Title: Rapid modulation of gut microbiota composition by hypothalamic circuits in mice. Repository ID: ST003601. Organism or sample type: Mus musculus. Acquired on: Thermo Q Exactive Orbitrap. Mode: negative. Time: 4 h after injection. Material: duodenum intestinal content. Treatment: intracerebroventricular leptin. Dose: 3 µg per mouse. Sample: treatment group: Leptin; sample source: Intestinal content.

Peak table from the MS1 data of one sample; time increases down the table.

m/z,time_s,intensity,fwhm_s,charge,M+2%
119.9483,858,8.9e4,39,-,-
157.9774,858,7.3e4,13,-,-
275.0996,858,7.2e4,22,-,-
403.1374,858,6.6e4,13,-,-
130.9586,858,5.1e4,39,-,-
181.9482,858,5.0e4,48,-,-
208.9351,858,4.3e4,35,-,-
163.0412,858,3.4e4,35,-,-
184.0736,858,2.4e4,22,-,-
68.9958,861,3.3e5,16,-,-
160.8432,861,1.1e5,42,-,-
187.8618,861,9.1e4,29,-,-
125.0006,861,3.2e4,22,-,-
267.1461,864,6.5e5,13,-,-
102.0206,864,3.9e5,13,-,-
248.0890,864,3.1e5,13,-,-
116.0367,864,2.7e5,45,-,-
144.0314,864,2.6e5,13,-,-
330.1419,864,2.2e5,10,-,-
338.1835,864,2.0e5,13,-,-
91.0141,864,1.4e5,112,-,-
340.1418,864,1.0e5,16,-,-
401.1800,864,8.4e4,19,-,-
90.9898,864,7.1e4,67,-,-
125.0258,864,6.8e4,80,-,-
159.0675,864,6.7e4,61,-,-
199.1096,864,5.9e4,42,-,-
129.0329,864,5.9e4,64,-,-
135.0464,864,5.8e4,71,-,-
325.2388,864,5.2e4,58,-,-
186.0782,864,4.5e4,32,-,-
165.0568,864,3.9e4,32,-,-
173.0831,864,3.6e4,86,-,-
130.0406,864,3.3e4,22,-,-
221.9035,864,3.3e4,48,-,-
172.0626,864,3.2e4,26,-,-
170.0474,864,3.2e4,54,-,-
69.0095,864,3.2e4,19,-,-
666.1636,864,2.4e4,39,-,-
90.9805,868,3.6e5,29,-,-
